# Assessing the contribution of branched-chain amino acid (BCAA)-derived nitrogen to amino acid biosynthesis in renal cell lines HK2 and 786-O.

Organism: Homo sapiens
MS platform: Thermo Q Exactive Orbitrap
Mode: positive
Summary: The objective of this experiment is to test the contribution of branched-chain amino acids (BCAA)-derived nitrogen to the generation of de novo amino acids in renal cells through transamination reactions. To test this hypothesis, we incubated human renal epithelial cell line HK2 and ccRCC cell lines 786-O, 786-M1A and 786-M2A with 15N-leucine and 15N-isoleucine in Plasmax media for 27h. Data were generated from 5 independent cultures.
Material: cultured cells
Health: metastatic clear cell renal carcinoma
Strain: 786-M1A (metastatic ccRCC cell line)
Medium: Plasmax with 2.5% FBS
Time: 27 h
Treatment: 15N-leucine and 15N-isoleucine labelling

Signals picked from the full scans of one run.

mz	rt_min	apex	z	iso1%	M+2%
129.066	9.09	1.0e5	-	-	-
159.065	9.09	1.0e5	-	-	-
245.113	9.09	9.7e4	-	-	-
186.112	9.09	9.4e4	-	-	-
172.116	9.12	8.6e5	-	-	-
105.953	9.12	1.5e5	-	-	-
147.983	9.14	2.2e5	-	-	-
139.050	9.14	1.7e5	-	-	-
155.106	9.14	1.1e5	-	-	-
250.118	9.14	9.4e4	-	-	-
168.123	9.14	9.1e4	-	-	-
106.086	9.16	4.2e5	-	-	-
441.996	9.16	2.2e5	-	-	-
294.999	9.16	2.2e5	-	-	-
164.066	9.16	1.8e5	-	-	-
304.299	9.16	1.1e5	-	-	-
139.086	9.16	1.1e5	-	-	-
306.245	9.16	9.9e4	-	-	-
356.974	9.16	9.4e4	-	-	-
168.076	9.16	8.3e4	-	-	-
233.914	9.18	1.0e6	-	-	-
332.998	9.18	3.5e5	-	-	-
343.152	9.18	3.0e5	-	-	-
463.978	9.18	1.4e5	-	-	-
112.120	9.18	1.2e5	-	-	-
129.077	9.18	1.1e5	-	-	-
176.091	9.18	8.5e4	-	-	-
213.159	9.18	8.2e4	-	-	-
169.985	9.20	8.2e5	-	-	-
136.112	9.20	3.4e5	-	-	-
173.081	9.20	1.1e5	-	-	-
205.118	9.20	1.1e5	-	-	-
244.079	9.20	1.0e5	-	-	-
196.063	9.20	9.8e4	-	-	-
79.021	9.20	9.8e4	-	-	-
178.107	9.20	8.7e4	-	-	-
335.094	9.22	2.8e5	-	-	-
346.031	9.22	2.5e5	-	-	-
180.044	9.22	2.4e5	-	-	-
227.102	9.22	1.5e5	-	-	-
86.060	9.25	9.2e5	-	-	-
209.978	9.25	2.1e5	-	-	-
226.107	9.25	1.1e5	-	-	-
203.052	9.27	4.7e5	-	-	-
128.953	9.27	4.2e5	-	-	-
114.055	9.27	2.9e5	-	-	-
101.115	9.27	1.7e5	-	-	-
220.169	9.27	1.3e5	-	-	-
212.128	9.27	1.2e5	-	-	-
188.175	9.29	4.5e5	-	-	-
157.073	9.31	4.6e5	-	-	-
99.055	9.31	3.1e5	-	-	-
88.112	9.31	3.0e5	-	-	-
418.051	9.31	2.5e5	-	-	-
122.096	9.31	2.5e5	-	-	-
416.054	9.33	3.3e5	-	-	-
230.095	9.33	3.1e5	-	-	-
123.040	9.33	2.0e5	-	-	-
131.081	9.37	4.6e5	-	-	-
258.065	9.43	9.0e5	-	-	-
496.215	9.43	3.5e5	-	-	-
91.988	9.46	2.3e5	-	-	-
139.017	9.48	1.1e6	-	-	-
123.040	9.48	5.4e5	-	-	-
87.078	9.50	8.8e5	-	-	-
98.984	9.52	1.0e6	-	-	-
622.247	9.52	9.6e5	-	-	-
416.197	9.52	6.8e5	-	-	-
142.159	9.52	3.9e5	-	-	-
264.142	9.52	3.6e5	-	-	-
673.297	9.54	6.7e5	-	-	-
520.248	9.54	3.9e5	-	-	-
578.415	9.54	2.5e5	-	-	-
258.059	9.56	8.6e5	-	-	-
98.982	9.56	3.6e5	-	-	-
646.280	9.58	7.5e5	-	-	-
543.233	9.58	5.1e5	-	-	-
115.050	9.60	6.5e5	-	-	-
440.060	9.62	7.6e5	-	-	-
98.983	9.62	7.1e5	-	-	-
553.167	9.62	6.8e5	-	-	-
474.176	9.62	6.8e5	-	-	-
235.024	9.62	6.2e5	-	-	-
291.130	9.62	4.0e5	-	-	-
412.164	9.62	2.8e5	-	-	-
408.642	9.64	1.1e6	-	-	-
98.984	9.66	7.7e5	-	-	-
302.073	9.66	6.6e5	-	-	-
537.695	9.66	4.8e5	-	-	-
261.117	9.68	9.6e5	-	-	-
748.280	9.68	6.8e5	-	-	-
258.079	9.70	1.0e6	-	-	-
473.168	9.70	9.4e5	-	-	-
514.185	9.70	8.5e5	-	-	-
258.136	9.70	7.6e5	-	-	-
258.227	9.70	5.3e5	-	-	-
86.095	9.70	5.1e5	-	-	-
132.201	9.70	4.7e5	-	-	-
221.018	9.73	5.7e5	-	-	-
411.093	9.73	4.1e5	-	-	-
